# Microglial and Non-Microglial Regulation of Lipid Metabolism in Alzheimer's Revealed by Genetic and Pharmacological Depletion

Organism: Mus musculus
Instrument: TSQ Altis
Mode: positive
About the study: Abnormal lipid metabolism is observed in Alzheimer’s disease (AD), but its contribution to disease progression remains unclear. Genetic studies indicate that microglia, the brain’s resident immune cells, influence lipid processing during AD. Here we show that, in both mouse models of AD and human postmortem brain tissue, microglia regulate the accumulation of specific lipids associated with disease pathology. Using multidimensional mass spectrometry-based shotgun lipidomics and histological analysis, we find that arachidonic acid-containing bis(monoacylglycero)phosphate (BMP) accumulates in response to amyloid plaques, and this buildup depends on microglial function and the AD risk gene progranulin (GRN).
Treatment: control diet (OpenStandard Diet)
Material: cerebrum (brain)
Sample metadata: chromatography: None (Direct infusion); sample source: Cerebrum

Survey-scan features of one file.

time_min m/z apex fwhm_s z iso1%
5.54 683.5 1.0e6 15 - -
5.54 729.4 8.8e5 38 - -
5.54 823.0 5.4e5 11 - -
5.54 905.9 4.8e5 10 - -
5.54 866.5 4.8e5 30 - -
5.54 868.0 4.1e5 6 - -
5.54 870.6 4.0e5 51 - -
5.54 883.6 3.7e5 67 - -
5.54 890.8 3.3e5 5 - -
5.54 909.9 3.1e5 8 - -
5.56 609.3 1.8e6 9 1 51
5.56 639.4 1.1e6 40 - -
5.56 604.4 9.7e5 39 - -
5.56 697.5 9.6e5 44 - -
5.56 727.5 8.2e5 15 - -
5.56 645.4 7.5e5 14 - -
5.56 728.4 6.5e5 45 - -
5.56 859.5 5.4e5 40 - -
5.56 873.6 5.4e5 43 - -
5.56 901.6 5.0e5 45 - -
5.56 883.3 4.2e5 21 - -
5.56 872.0 4.0e5 5 1 88
5.56 865.5 3.8e5 6 - -
5.56 880.8 3.8e5 10 - -
5.56 939.4 3.7e5 34 - -
5.56 977.6 3.2e5 16 1 78
5.56 993.6 3.1e5 7 1 79
5.56 976.8 3.0e5 22 - -
5.57 730.5 8.6e5 42 - -
5.57 747.4 7.8e5 18 1 76
5.57 619.6 6.7e5 6 - -
5.57 861.6 5.9e5 37 - -
5.57 872.5 4.5e5 34 - -
5.57 664.7 4.5e5 10 - -
5.57 856.7 3.9e5 11 - -
5.57 991.6 3.9e5 7 - -
5.57 945.8 3.8e5 18 - -
5.57 885.6 3.6e5 69 - -
5.57 974.2 3.4e5 7 1 79
5.57 954.4 3.2e5 21 - -
5.57 967.5 3.1e5 3 - -
5.57 987.6 2.9e5 48 - -
5.57 994.2 2.7e5 12 - -
5.58 619.1 7.8e5 12 - -
5.58 778.5 7.4e5 59 - -
5.58 667.6 7.1e5 6 - -
5.58 673.6 5.3e5 6 - -
5.58 844.8 4.6e5 13 - -
5.58 894.2 4.4e5 6 - -
5.58 943.4 4.2e5 37 - -
5.58 900.7 3.6e5 70 - -
5.58 978.1 3.1e5 11 - -
5.58 980.0 2.9e5 26 - -
5.60 724.5 9.8e5 80 - -
5.60 636.4 8.9e5 36 - -
5.60 854.5 5.8e5 14 - -
5.60 704.6 5.7e5 50 - -
5.60 827.6 4.0e5 36 - -
5.60 671.9 4.0e5 13 - -
5.60 898.1 3.5e5 10 - -
5.60 970.7 3.2e5 33 - -
5.60 920.9 3.1e5 6 - -
5.60 886.0 2.9e5 6 - -
5.60 995.5 2.8e5 22 - -
5.60 951.7 2.8e5 26 - -
5.61 698.4 8.2e5 55 - -
5.61 653.9 6.9e5 6 - -
5.61 743.5 6.4e5 17 - -
5.61 860.6 5.3e5 65 - -
5.61 846.7 5.0e5 34 - -
5.61 922.6 4.0e5 50 1 86
5.61 879.6 3.9e5 48 - -
5.61 936.0 2.8e5 18 - -
5.62 625.6 6.2e5 8 - -
5.62 903.7 4.4e5 40 1 76
5.62 941.4 3.1e5 41 - -
5.62 828.1 3.0e5 12 - -
5.62 986.8 2.7e5 42 - -
5.64 777.5 6.1e5 43 - -
5.64 707.7 5.1e5 5 - -
5.64 917.5 4.0e5 50 - -
5.64 829.2 3.8e5 9 - -
5.64 659.9 3.6e5 9 - -
5.64 898.9 3.6e5 7 - -
5.64 603.7 3.4e5 10 - -
5.64 990.6 3.4e5 63 - -
5.64 961.7 3.3e5 27 1 86
5.64 608.0 3.2e5 14 - -
5.64 964.0 3.0e5 16 - -
5.64 923.2 2.8e5 9 - -
5.64 957.0 2.7e5 22 - -
5.65 914.8 5.5e5 55 - -
5.65 884.1 5.1e5 8 1 62
5.65 953.7 4.3e5 40 - -
5.65 927.6 3.4e5 14 - -
5.65 887.8 3.3e5 18 - -
5.66 705.7 7.2e5 6 - -
5.66 851.6 4.4e5 47 - -
5.66 867.7 4.2e5 45 - -
5.66 942.7 4.1e5 47 - -
5.66 687.8 3.3e5 17 - -
5.66 982.1 2.9e5 38 1 86
5.68 658.0 6.3e5 6 - -
5.68 677.1 5.3e5 9 - -
5.68 629.1 5.0e5 12 - -
5.68 855.5 4.4e5 30 - -
5.68 852.5 4.2e5 30 - -
5.68 904.5 4.0e5 38 - -
5.68 827.2 3.8e5 15 - -
5.68 948.5 2.9e5 75 - -
5.68 978.6 2.7e5 8 - -
5.68 973.1 2.7e5 20 - -
5.69 633.2 5.8e5 7 - -
5.69 859.9 4.3e5 13 - -
5.69 691.7 3.8e5 25 - -
5.69 865.8 3.2e5 13 - -
5.69 655.7 3.1e5 6 - -
5.69 912.3 2.9e5 13 - -
5.69 966.5 2.6e5 9 - -
5.70 661.7 6.5e5 6 - -
5.70 633.8 5.1e5 14 - -
5.70 649.4 4.8e5 45 - -
5.70 865.6 4.5e5 25 - -
5.70 902.8 4.1e5 6 - -
5.70 937.0 3.3e5 34 1 88
5.70 721.0 3.0e5 4 - -
5.70 920.3 2.8e5 4 - -
5.72 713.0 6.1e5 7 - -
5.72 728.8 2.6e5 6 - -
5.73 810.4 3.8e5 5 - -
5.73 958.8 3.4e5 47 - -
5.73 922.1 2.8e5 23 - -
5.73 966.1 2.8e5 6 - -
5.73 992.0 2.6e5 22 - -
5.74 746.7 5.9e5 8 - -
5.74 854.6 5.1e5 47 - -
5.74 903.4 2.8e5 14 - -
5.74 928.3 2.7e5 9 - -
5.76 661.1 6.0e5 8 - -
5.76 748.1 5.3e5 15 - -
5.76 933.8 3.5e5 14 - -
5.76 646.8 3.1e5 10 - -
5.76 871.4 3.1e5 37 - -
5.76 926.2 2.7e5 10 - -
5.77 838.3 6.8e5 8 - -
5.77 881.3 3.0e5 19 - -
5.77 997.2 2.9e5 11 - -
5.77 939.8 2.8e5 54 - -
5.77 996.1 2.8e5 14 - -
5.77 853.0 2.7e5 11 - -
5.78 959.5 3.0e5 47 - -
5.78 943.7 3.0e5 22 - -
5.78 927.2 2.9e5 6 - -
5.78 875.3 2.9e5 10 - -
5.78 676.7 2.8e5 14 - -
5.80 647.9 3.6e5 10 - -
5.80 686.9 3.2e5 7 - -
5.80 948.9 2.9e5 22 - -
5.81 673.1 6.0e5 24 - -
5.81 749.8 5.8e5 15 - -
5.81 619.4 5.1e5 24 - -
5.81 745.7 4.4e5 5 - -
5.81 733.0 4.1e5 3 - -
5.81 882.3 3.4e5 32 - -
5.81 949.7 3.2e5 16 - -
5.81 877.4 3.1e5 22 - -
5.81 908.9 3.0e5 24 - -
5.81 744.7 2.9e5 9 - -
5.82 612.4 5.9e5 5 - -
5.82 720.7 3.5e5 7 - -
5.82 970.3 3.1e5 10 1 86
5.82 952.9 2.8e5 19 - -
5.84 621.6 4.4e5 7 - -
5.84 857.7 4.0e5 17 - -
5.84 929.8 3.6e5 42 - -
5.84 902.6 3.5e5 8 - -
5.84 934.9 3.0e5 16 - -
5.85 661.5 4.6e5 33 - -
5.85 870.0 4.0e5 14 - -
5.85 940.7 3.5e5 25 - -
5.85 894.5 3.2e5 41 - -
5.85 606.8 3.0e5 8 - -
5.85 946.3 2.8e5 14 - -
5.86 674.7 3.8e5 6 - -
5.86 975.7 3.3e5 58 - -
5.86 605.9 3.2e5 4 - -
5.86 932.7 2.8e5 71 - -
5.86 643.8 2.6e5 10 - -
5.88 747.1 7.5e5 10 - -
5.88 657.4 7.0e5 14 - -
5.88 777.6 6.6e5 42 - -
5.88 733.5 4.0e5 37 - -
5.88 897.7 3.4e5 26 - -
5.88 872.4 3.2e5 55 - -
5.88 716.0 3.1e5 12 - -
5.89 603.3 5.4e5 8 - -
5.89 669.8 3.2e5 6 - -
5.89 726.8 3.1e5 6 - -
5.89 666.4 3.0e5 41 - -
5.89 953.4 2.7e5 19 - -
5.89 978.6 2.6e5 7 - -
5.91 889.1 4.7e5 3 - -
5.91 721.2 4.0e5 13 - -
5.91 649.1 3.8e5 6 - -
5.91 664.6 3.8e5 7 - -
5.91 893.4 3.4e5 7 - -
5.91 665.7 3.3e5 18 - -
5.91 602.9 2.9e5 6 - -
5.92 617.7 4.4e5 7 - -
5.92 645.7 4.3e5 12 - -
5.92 626.0 2.9e5 29 - -
5.93 913.5 5.0e5 10 - -
5.93 624.5 3.8e5 24 - -
5.93 930.6 2.9e5 18 - -
5.93 931.4 2.8e5 13 - -
5.93 995.6 2.7e5 22 1 95
5.93 965.0 2.7e5 38 - -
5.93 940.3 2.7e5 23 - -
5.93 673.6 2.6e5 10 - -
5.95 643.1 3.8e5 13 - -
5.95 986.1 3.2e5 60 - -
5.95 691.1 3.2e5 7 - -
5.95 660.6 3.0e5 31 - -
5.95 956.6 2.8e5 24 - -
5.95 951.4 2.7e5 11 - -
5.95 936.0 2.7e5 6 - -
5.95 993.9 2.7e5 36 - -
5.96 830.5 6.7e5 11 - -
5.96 617.3 5.8e5 16 - -
5.96 614.8 3.9e5 11 - -
5.96 727.9 3.4e5 10 - -
5.96 885.1 3.0e5 14 - -
5.96 866.9 3.0e5 13 - -
5.96 984.3 2.7e5 16 - -
5.97 844.6 5.4e5 74 - -
5.97 601.7 4.0e5 15 - -
5.97 649.9 3.4e5 19 - -
5.97 925.6 3.3e5 47 - -
5.97 879.5 3.3e5 13 - -
5.99 746.4 7.1e5 36 - -
5.99 729.5 5.0e5 10 - -
5.99 622.0 4.0e5 7 - -
5.99 831.1 3.8e5 11 - -
5.99 623.8 3.6e5 4 - -
5.99 615.8 3.2e5 19 - -
5.99 898.3 3.1e5 7 - -
6.00 645.2 3.8e5 16 - -
6.00 857.4 3.7e5 6 - -
6.00 827.2 3.6e5 9 - -
6.00 665.0 3.3e5 8 - -
6.00 891.1 2.9e5 47 - -
6.00 920.4 2.8e5 14 - -
6.00 964.6 2.7e5 6 - -
6.00 877.8 2.6e5 14 - -
6.01 689.5 7.2e5 11 - -
6.01 825.5 3.6e5 17 - -
6.01 618.8 3.4e5 15 - -
6.01 869.8 3.4e5 18 - -
6.01 606.9 3.2e5 9 - -
6.01 671.7 3.1e5 11 - -
6.01 687.9 2.9e5 4 - -
6.03 899.4 6.1e5 18 - -
6.03 750.8 4.4e5 6 - -
6.03 655.6 3.6e5 22 - -
6.03 880.7 3.5e5 53 - -
6.03 824.0 3.4e5 14 - -
6.03 858.4 3.3e5 8 - -
6.03 640.5 3.3e5 14 - -
6.03 748.0 3.1e5 7 - -
6.03 949.5 2.8e5 51 - -
6.04 829.5 5.0e5 37 - -
6.04 927.6 4.0e5 23 1 65
6.05 838.4 7.0e5 6 - -
6.05 674.6 4.6e5 9 - -
6.05 625.6 3.4e5 9 - -
6.05 868.8 3.0e5 14 - -
6.05 957.0 2.9e5 6 - -
6.05 663.7 2.9e5 29 - -
6.05 925.0 2.7e5 45 - -
6.07 673.0 4.9e5 11 - -
6.07 684.9 3.3e5 6 - -
6.07 881.2 3.1e5 31 - -
6.07 857.7 3.1e5 5 - -
6.07 934.7 2.7e5 26 - -
6.07 920.0 2.6e5 5 - -
6.07 994.6 2.6e5 26 - -
6.08 635.5 4.4e5 8 - -
6.08 626.9 3.6e5 31 - -
6.08 970.4 3.0e5 26 - -
6.09 778.6 7.5e5 39 - -
6.09 712.6 6.4e5 30 - -
6.09 919.6 4.9e5 18 1 79
6.09 888.1 2.7e5 51 - -
6.09 965.6 2.7e5 21 1 77
6.09 944.0 2.7e5 20 - -
6.11 706.5 4.9e5 13 - -
6.11 862.9 4.2e5 7 - -
6.11 856.6 4.0e5 34 - -
6.11 640.9 3.4e5 4 - -
6.11 865.1 3.3e5 22 - -
6.11 731.0 3.2e5 8 - -
6.11 866.5 3.1e5 27 - -
6.11 715.8 2.9e5 28 - -
6.12 614.4 3.2e5 12 - -
6.12 945.5 3.2e5 44 - -
6.12 916.1 3.1e5 23 - -
6.12 971.2 3.0e5 20 1 95
6.12 911.2 2.9e5 26 - -
6.12 606.5 2.7e5 9 - -
6.12 952.2 2.6e5 18 - -
6.13 686.4 5.6e5 2 - -
6.13 897.8 4.1e5 22 - -
6.13 650.7 3.2e5 7 - -
6.13 862.0 3.1e5 15 - -
6.13 639.8 3.0e5 26 - -
6.13 728.9 2.9e5 26 - -
6.13 916.6 2.9e5 6 - -
6.13 620.5 2.8e5 30 - -
6.15 654.0 3.6e5 14 - -
6.15 923.1 3.3e5 10 - -
6.15 648.8 3.3e5 7 - -
6.15 971.7 3.2e5 42 - -
6.15 621.5 3.1e5 8 - -
6.15 879.7 3.1e5 18 - -
6.15 939.4 2.8e5 30 - -
6.16 721.6 3.5e5 18 - -
6.16 943.6 3.4e5 16 - -
6.16 968.4 3.2e5 16 - -
6.16 666.0 2.7e5 12 - -
6.17 732.0 4.4e5 7 - -
6.17 941.7 4.3e5 7 - -
6.17 940.7 4.1e5 8 - -
6.17 997.5 3.1e5 35 - -
6.17 688.9 3.0e5 8 - -
6.17 991.6 2.9e5 62 1 96
6.17 946.1 2.7e5 8 - -
6.19 749.8 4.2e5 16 - -
6.19 664.5 4.0e5 14 - -
6.19 667.2 3.6e5 32 - -
6.19 961.5 3.1e5 7 - -
6.19 896.9 3.1e5 21 - -
6.19 934.1 2.9e5 30 - -
6.20 617.1 5.7e5 23 - -
6.20 677.1 4.7e5 50 - -
6.20 830.3 3.7e5 8 - -
6.20 953.6 3.4e5 23 - -
6.20 894.1 2.8e5 18 - -
6.20 931.2 2.8e5 10 - -
6.20 875.0 2.8e5 8 - -
6.20 979.6 2.7e5 9 - -
6.21 744.2 3.2e5 12 - -
6.21 690.7 2.8e5 9 - -
6.21 634.7 2.7e5 9 - -
6.21 984.9 2.6e5 26 - -
6.23 826.5 7.6e5 5 - -
6.23 669.6 4.0e5 9 - -
6.23 633.8 3.2e5 14 - -
6.23 981.1 3.0e5 36 - -
6.23 955.6 2.9e5 8 - -
6.23 612.6 2.8e5 15 - -
6.23 603.8 2.7e5 8 - -
6.24 852.8 3.7e5 25 - -
6.24 876.7 3.0e5 11 - -
6.25 959.7 3.5e5 10 - -
6.25 859.6 3.2e5 41 - -
6.25 660.2 2.9e5 37 - -
6.27 624.9 2.8e5 5 - -
6.28 844.9 3.9e5 20 - -
6.28 685.0 2.6e5 14 - -
6.29 656.5 4.2e5 30 - -
6.29 883.7 4.2e5 32 1 88
6.29 882.7 4.0e5 19 - -
6.29 658.6 3.1e5 38 - -
6.29 994.3 2.7e5 22 1 94
6.29 967.1 2.6e5 6 - -
6.31 669.4 4.8e5 26 - -
6.31 978.1 3.5e5 28 - -
6.31 659.4 3.4e5 46 - -
6.31 689.8 3.1e5 24 - -
6.31 745.2 3.0e5 12 - -
6.31 671.6 3.0e5 5 - -
6.31 687.2 2.9e5 18 - -
6.31 954.4 2.7e5 16 - -
6.32 708.6 4.7e5 19 - -
6.32 691.6 3.7e5 16 - -
6.32 846.8 3.5e5 6 - -
6.32 906.6 3.3e5 49 1 69
6.32 864.5 3.2e5 10 - -
6.32 950.9 2.8e5 14 1 95
6.32 662.5 2.8e5 35 - -
6.32 861.2 2.7e5 8 - -
6.33 838.8 5.2e5 6 - -
6.33 608.3 3.9e5 10 - -
6.33 665.3 3.0e5 15 - -
6.33 863.5 3.0e5 22 - -
6.33 982.4 3.0e5 34 - -
6.33 630.2 2.7e5 6 - -
6.35 748.3 7.7e5 45 - -
6.35 857.6 3.3e5 33 - -
6.35 676.0 3.2e5 34 - -
